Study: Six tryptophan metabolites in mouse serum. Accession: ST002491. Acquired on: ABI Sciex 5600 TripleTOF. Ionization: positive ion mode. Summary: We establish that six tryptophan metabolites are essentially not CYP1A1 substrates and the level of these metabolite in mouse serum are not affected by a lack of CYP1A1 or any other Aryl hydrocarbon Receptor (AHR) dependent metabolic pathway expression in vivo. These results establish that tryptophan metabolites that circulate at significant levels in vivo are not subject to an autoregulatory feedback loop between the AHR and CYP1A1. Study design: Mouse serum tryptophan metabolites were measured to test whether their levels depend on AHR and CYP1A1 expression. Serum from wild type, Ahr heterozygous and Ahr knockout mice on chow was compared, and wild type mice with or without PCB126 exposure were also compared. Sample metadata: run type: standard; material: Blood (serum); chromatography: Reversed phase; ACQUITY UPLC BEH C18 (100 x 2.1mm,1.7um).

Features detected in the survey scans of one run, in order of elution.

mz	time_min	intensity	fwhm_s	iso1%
852.5510	17.19	1.7e3	33	-
801.5814	17.19	1.7e3	17	-
800.0331	17.19	1.7e3	26	-
826.5914	17.23	3.2e3	21	-
842.5237	17.23	2.0e3	31	-
758.5026	17.23	1.9e3	24	-
336.2781	17.23	1.7e3	24	-
775.5583	17.27	3.1e3	12	-
184.0722	17.27	2.3e3	26	-
816.5358	17.27	2.0e3	19	-
899.4855	17.27	1.7e3	38	-
805.5472	17.31	6.8e3	24	-
823.5471	17.31	4.7e3	17	-
812.5224	17.31	3.7e3	21	-
850.5894	17.31	3.4e3	19	31
814.5790	17.31	3.1e3	19	-
772.5656	17.31	3.0e3	19	-
796.5301	17.31	2.8e3	36	-
771.5705	17.31	2.7e3	31	-
849.5767	17.31	2.7e3	14	-
690.5526	17.31	2.3e3	10	-
757.6205	17.31	2.0e3	36	-
868.5189	17.31	1.9e3	31	-
385.1622	17.31	1.6e3	31	-
757.1526	17.34	7.1e3	48	-
799.5372	17.34	4.8e3	17	-
787.6020	17.34	4.6e3	19	-
816.5800	17.34	4.3e3	7	-
391.2725	17.34	4.2e3	19	-
849.5598	17.34	3.9e3	31	-
785.5256	17.34	3.7e3	31	-
754.5352	17.34	2.9e3	38	53
706.5443	17.34	2.6e3	21	-
856.5784	17.34	2.5e3	43	-
861.5035	17.34	2.2e3	33	-
804.0455	17.34	2.1e3	14	-
689.5579	17.38	5.0e3	29	50
768.5505	17.38	3.9e3	19	-
797.5311	17.38	3.2e3	38	-
741.5507	17.38	2.8e3	19	-
880.4704	17.38	2.5e3	21	-
476.3142	17.38	1.9e3	31	-
836.5331	17.38	1.7e3	24	-
786.5043	17.38	1.6e3	21	-
410.7520	17.38	1.6e3	19	-
821.5879	17.42	6.4e3	83	-
781.0477	17.42	5.6e3	29	-
798.5369	17.42	3.1e3	17	-
783.0683	17.42	3.1e3	21	-
872.5593	17.42	2.7e3	24	-
339.1642	17.42	2.7e3	83	-
748.5748	17.42	2.4e3	14	-
406.2498	17.42	1.9e3	45	-
791.0558	17.42	1.8e3	43	-
765.5249	17.46	9.5e3	83	-
794.5519	17.46	4.5e3	12	-
758.4542	17.46	3.2e3	12	-
338.1717	17.46	2.5e3	14	-
779.5491	17.46	2.3e3	14	-
821.0311	17.46	2.1e3	24	-
758.1981	17.46	2.0e3	12	-
810.5825	17.50	7.5e3	40	-
406.7507	17.50	4.0e3	17	-
789.0381	17.50	3.8e3	24	111
767.5360	17.50	3.0e3	7	-
826.5311	17.50	2.6e3	40	-
834.5188	17.50	2.1e3	21	-
881.5809	17.50	1.6e3	19	-
732.5527	17.54	2.7e4	95	41
478.3288	17.54	1.5e4	221	-
823.5969	17.54	5.0e3	21	-
337.1672	17.54	4.8e3	116	-
772.5397	17.54	4.5e3	17	-
826.5428	17.54	4.1e3	26	-
822.6018	17.54	3.2e3	17	-
860.5003	17.54	3.1e3	14	-
443.3391	17.54	2.2e3	14	-
854.5754	17.54	2.1e3	19	-
781.6086	17.54	1.6e3	19	-
850.5836	17.58	3.7e3	48	-
806.6295	17.58	2.7e3	12	-
778.0881	17.58	2.6e3	26	-
780.0370	17.58	1.9e3	36	-
742.5600	17.58	1.8e3	14	-
480.3359	17.58	1.7e3	29	-
420.7526	17.58	1.6e3	31	-
781.0569	17.62	6.7e3	31	-
823.5476	17.62	4.9e3	14	-
812.0318	17.62	3.4e3	31	-
767.5699	17.62	3.2e3	21	-
794.5698	17.62	2.9e3	14	-
798.0179	17.62	2.0e3	10	-
124.0864	17.62	1.7e3	12	-
786.5301	17.66	8.1e3	88	-
847.5620	17.66	2.3e3	21	-
764.5222	17.70	1.6e4	74	-
787.5311	17.70	6.9e3	86	63
840.5750	17.70	2.5e3	19	-
401.7633	17.70	1.8e3	12	-
801.5830	17.70	1.7e3	21	-
798.5936	17.70	1.6e3	26	-
780.5526	17.74	2.8e5	76	49
802.5359	17.74	1.4e4	50	73
797.5210	17.74	3.8e3	36	-
391.2746	17.74	3.5e3	17	-
811.5397	17.74	3.3e3	21	-
718.5695	17.74	2.5e3	12	-
431.3823	17.74	2.2e3	17	-
871.5568	17.74	2.2e3	14	-
756.1553	17.78	1.1e4	78	-
828.5420	17.78	6.5e3	14	-
842.5251	17.78	3.6e3	17	-
409.7508	17.78	3.5e3	62	73
623.5064	17.78	2.4e3	21	-
767.5298	17.78	1.9e3	14	-
791.5616	17.82	9.8e3	40	-
848.5591	17.82	4.6e3	14	-
122.0961	17.82	2.6e3	97	-
429.3725	17.86	8.2e3	67	-
787.5944	17.86	5.7e3	21	-
768.5751	17.86	4.7e3	21	-
799.0303	17.86	4.3e3	29	74
844.5222	17.86	3.6e3	19	-
758.1649	17.86	3.2e3	14	-
740.5613	17.86	2.9e3	17	-
810.5357	17.86	2.1e3	26	-
755.5395	17.86	2.0e3	45	-
772.5495	17.90	8.9e3	17	51
734.5610	17.90	4.6e3	74	-
788.5361	17.90	3.4e3	67	-
771.5686	17.90	3.3e3	21	-
828.5610	17.90	2.9e3	17	-
817.5938	17.90	2.5e3	38	-
391.7727	17.90	2.5e3	62	-
407.2507	17.90	2.4e3	17	-
397.3820	17.90	2.4e3	17	-
798.0253	17.90	2.3e3	10	-
757.1321	17.90	2.1e3	21	-
779.5447	17.90	2.1e3	31	-
874.5543	17.90	1.7e3	17	-
821.5935	17.94	5.6e3	12	50
813.5370	17.94	3.4e3	10	-
761.5786	17.98	4.4e4	107	21
774.5638	17.98	7.4e3	74	48
848.5442	17.98	7.1e3	17	-
479.3323	17.98	5.7e3	78	-
408.7467	17.98	4.6e3	29	-
758.4347	17.98	4.6e3	7	-
789.5614	17.98	3.5e3	14	-
662.4393	17.98	3.2e3	17	-
759.3434	17.98	2.8e3	14	-
880.4722	17.98	2.4e3	29	-
767.5809	17.98	2.3e3	17	-
843.5257	17.98	1.9e3	29	-
742.5700	17.98	1.9e3	19	-
767.5438	17.98	1.8e3	12	-
748.5388	17.98	1.8e3	26	-
423.7667	17.98	1.7e3	14	-
407.7484	18.02	7.1e3	126	-
787.0300	18.02	6.7e3	88	-
706.4655	18.02	3.4e3	52	-
814.5653	18.02	2.9e3	14	-
757.1878	18.02	2.6e3	21	-
848.5724	18.02	2.6e3	33	-
718.5747	18.02	2.2e3	19	-
760.1298	18.02	2.0e3	21	-
384.2325	18.02	1.7e3	14	-
398.7619	18.06	1.3e4	135	-
816.5822	18.06	3.3e3	14	31
898.5853	18.06	2.1e3	31	-
758.5690	18.10	1.8e6	112	-
766.5320	18.10	6.1e3	52	-
770.0586	18.10	6.0e3	71	-
835.5922	18.10	3.8e3	14	-
906.5752	18.10	3.1e3	19	-
860.4930	18.10	2.9e3	14	-
788.5786	18.10	2.4e3	10	-
776.5809	18.10	1.7e3	21	-
390.7730	18.14	6.1e3	128	77
793.5930	18.14	4.6e3	29	-
750.5408	18.14	4.1e3	14	-
826.5422	18.14	3.0e3	14	-
799.5756	18.14	2.6e3	17	-
623.4961	18.14	1.7e3	24	-
760.5754	18.18	3.9e5	76	-
788.0324	18.18	5.9e3	33	59
788.5447	18.18	4.7e3	17	-
705.5820	18.18	4.7e3	29	-
759.4418	18.18	4.3e3	24	-
800.5814	18.18	3.6e3	55	-
758.1334	18.18	3.1e3	14	-
772.5855	18.18	3.0e3	19	-
637.3041	18.18	3.0e3	12	-
707.4677	18.18	2.9e3	14	-
796.5273	18.18	2.8e3	29	-
823.5622	18.18	2.7e3	14	-
782.0472	18.18	2.6e3	24	-
856.5751	18.18	2.6e3	24	-
758.6689	18.18	2.6e3	17	-
724.5272	18.18	1.8e3	17	-
757.1522	18.22	7.9e3	26	-
769.5574	18.22	6.6e3	69	-
777.5467	18.22	6.5e3	88	125
754.5347	18.22	5.0e3	19	-
703.5691	18.22	3.9e3	14	-
801.5783	18.22	3.7e3	10	-
798.5636	18.22	3.1e3	17	-
838.5073	18.22	2.5e3	14	-
770.5663	18.26	7.8e3	83	38
779.0517	18.26	4.6e3	21	-
430.3763	18.26	4.2e3	43	-
798.5150	18.26	3.9e3	14	-
854.5749	18.26	3.6e3	29	-
412.2705	18.26	2.0e3	10	-
781.0580	18.30	8.3e3	26	-
757.1688	18.30	4.3e3	24	-
814.5469	18.30	4.2e3	17	-
816.5610	18.30	3.1e3	48	-
706.5937	18.30	3.1e3	48	-
748.5775	18.30	3.1e3	21	-
799.0432	18.30	3.1e3	29	-
339.1619	18.30	2.7e3	55	-
796.5851	18.30	2.7e3	14	-
811.5902	18.30	2.5e3	19	-
399.7636	18.30	2.4e3	43	-
821.5292	18.30	2.3e3	17	-
809.6577	18.30	2.0e3	29	-
793.0514	18.30	1.8e3	21	-
800.5502	18.30	1.7e3	10	-
379.2417	18.30	1.6e3	17	-
802.5833	18.33	4.5e3	17	-
723.5330	18.33	3.3e3	40	-
821.5828	18.33	3.0e3	31	-
740.5551	18.33	2.8e3	17	-
798.0166	18.33	1.9e3	12	-
723.5429	18.37	4.5e3	24	-
650.4364	18.37	4.1e3	40	-
790.0449	18.37	2.8e3	57	-
820.5343	18.37	2.3e3	38	-
431.3755	18.37	2.3e3	33	-
860.5069	18.37	2.1e3	14	-
734.5536	18.37	1.8e3	24	-
706.4748	18.37	1.7e3	17	-
792.0495	18.37	1.6e3	24	-
852.6011	18.37	1.6e3	31	-
701.5585	18.41	3.5e4	31	54
342.2782	18.41	1.1e4	19	31
787.5920	18.41	4.6e3	62	-
408.2498	18.41	4.3e3	114	-
786.0201	18.41	3.8e3	21	-
383.3669	18.41	3.4e3	36	-
409.2482	18.41	3.1e3	55	-
768.5360	18.41	2.5e3	12	-
811.5401	18.41	2.3e3	40	114
759.5724	18.45	1.8e6	95	-
780.0976	18.45	4.6e3	19	-
822.5540	18.45	4.2e3	12	-
497.4214	18.45	2.4e3	10	-
452.4021	18.45	2.0e3	14	-
409.2435	18.45	2.0e3	31	-
819.5957	18.49	7.4e3	78	-
798.5289	18.49	4.8e3	17	64
835.6049	18.49	3.5e3	26	-
717.5909	18.49	3.1e3	26	-
782.0944	18.49	2.5e3	29	-
838.5615	18.49	1.9e3	21	-
768.5897	18.49	1.8e3	19	-
810.5909	18.53	9.3e3	88	-
724.5378	18.53	3.4e3	19	-
779.5553	18.53	3.3e3	14	88
757.6221	18.53	3.2e3	31	-
406.2501	18.53	2.9e3	17	-
361.1671	18.53	2.4e3	7	-
184.0733	18.53	2.0e3	12	-
778.0550	18.57	5.2e3	29	-
705.5938	18.57	3.3e3	24	-
391.7757	18.57	2.7e3	31	-
847.5506	18.57	2.5e3	17	-
824.5463	18.57	2.3e3	17	-
813.5415	18.57	2.3e3	26	-
755.5380	18.57	2.1e3	29	-
782.0598	18.61	5.7e3	26	-
738.5056	18.61	3.0e3	36	-
829.5574	18.61	2.2e3	17	-
823.5522	18.61	2.0e3	14	-
817.5826	18.65	2.8e3	31	-
751.5458	18.65	2.4e3	14	-
828.5402	18.69	5.3e3	26	-
496.4201	18.69	2.5e3	26	-
734.5629	18.69	1.8e3	19	-
831.5717	18.73	9.5e3	55	-
790.5507	18.73	8.2e3	17	44
747.5729	18.73	4.6e3	76	-
822.5515	18.73	4.3e3	31	-
795.5803	18.73	2.9e3	33	-
430.3704	18.73	2.5e3	17	-
716.5273	18.73	2.4e3	14	-
825.5827	18.73	2.1e3	12	-
786.0251	18.73	1.7e3	31	-
772.5514	18.77	4.8e3	24	-
742.5753	18.77	3.4e3	17	-
420.7489	18.77	2.1e3	21	-
412.2770	18.77	2.1e3	19	-
407.2495	18.77	2.0e3	45	-
480.3328	18.77	1.6e3	38	-
785.5877	18.81	7.5e4	152	-
786.5406	18.81	4.2e3	10	-
848.5407	18.81	4.1e3	31	38
758.1826	18.81	3.7e3	12	-
835.5937	18.81	2.7e3	19	-
814.5468	18.81	2.5e3	17	-
763.5815	18.81	2.3e3	12	-
826.5428	18.81	2.2e3	43	-
858.5864	18.81	1.9e3	26	-
767.5825	18.81	1.8e3	21	-
748.5261	18.85	4.6e3	12	-
419.7495	18.85	2.9e3	50	-
874.5753	18.85	2.7e3	26	-
801.5794	18.85	2.5e3	21	-
872.5489	18.85	2.1e3	19	-
797.5223	18.85	1.9e3	29	-
794.0589	18.85	1.6e3	43	-
361.1662	18.85	1.6e3	31	-
399.2637	18.89	6.6e3	133	38
793.5578	18.89	6.0e3	10	-
750.5428	18.89	5.3e3	33	-
745.5535	18.89	4.7e3	29	-
730.5388	18.89	2.6e3	29	-
810.5304	18.89	2.5e3	12	-
788.5489	18.89	2.2e3	31	-
791.0608	18.89	2.2e3	31	-
777.5850	18.89	2.2e3	19	-
802.0417	18.89	2.1e3	21	-
821.5975	18.89	1.7e3	29	-
744.5524	18.93	7.9e3	43	61
759.6352	18.93	7.7e3	12	-
774.5589	18.93	3.9e3	14	-
780.0757	18.93	3.3e3	21	-
776.5581	18.93	3.2e3	12	-
766.5563	18.93	3.2e3	19	-
840.5786	18.93	2.2e3	57	-
870.5452	18.93	1.7e3	21	-
809.6492	18.93	1.6e3	14	-
757.5597	18.97	1.1e4	24	-
746.5684	18.97	8.1e3	95	-
794.5656	18.97	5.2e3	45	-
792.5606	18.97	4.6e3	31	-
777.5412	18.97	2.8e3	29	-
797.5394	18.97	2.8e3	7	-
798.5673	18.97	2.7e3	24	80
403.2746	18.97	1.9e3	26	-
755.5434	18.97	1.7e3	24	-
782.5689	19.01	3.0e5	64	50
784.5837	19.01	1.6e5	135	-
790.5573	19.01	1.2e4	21	-
748.5331	19.01	5.6e3	17	51
411.7689	19.01	3.9e3	29	38
775.5603	19.01	3.7e3	24	-
828.5519	19.01	3.1e3	19	64
420.2489	19.01	2.4e3	10	-
802.5532	19.01	2.0e3	14	71
403.7773	19.01	1.8e3	45	-
843.5256	19.01	1.7e3	31	-
842.5842	19.01	1.6e3	10	-
786.5911	19.05	2.0e4	152	-
410.7625	19.05	6.4e3	33	52
778.5399	19.05	4.8e3	21	54
824.5547	19.05	2.7e3	19	-
814.5665	19.05	2.4e3	14	-
815.5609	19.05	2.1e3	24	-
716.5266	19.05	2.0e3	14	42
793.0467	19.05	1.9e3	14	-
757.1428	19.05	1.8e3	12	-
836.5987	19.05	1.7e3	14	-
756.5534	19.09	2.0e4	36	-
812.5396	19.09	2.8e3	24	81
768.5481	19.09	2.8e3	12	-
854.5619	19.09	2.6e3	17	-
852.5519	19.09	2.4e3	21	-
716.5185	19.09	2.2e3	38	38
791.0522	19.09	2.0e3	17	-
826.5880	19.09	1.8e3	19	-
850.5851	19.09	1.8e3	31	-
371.3591	19.09	1.7e3	29	-
504.3468	19.09	1.7e3	38	-
816.5755	19.13	2.6e3	29	-
775.5700	19.13	1.8e3	12	-
766.5743	19.13	1.7e3	21	-
799.5402	19.13	1.6e3	10	-
804.5521	19.17	3.0e4	40	52
880.4793	19.17	1.8e3	17	-
838.5115	19.17	1.8e3	24	-
369.3517	19.29	3.4e4	45	31
241.8838	19.52	6.0e3	19	20
68.9933	19.64	4.4e3	26	-
81.9370	19.64	3.0e3	26	-
122.9637	19.68	1.5e4	26	8
246.8623	19.72	4.4e3	19	-
287.8891	19.72	2.7e3	21	-
277.8602	19.72	1.6e3	21	-
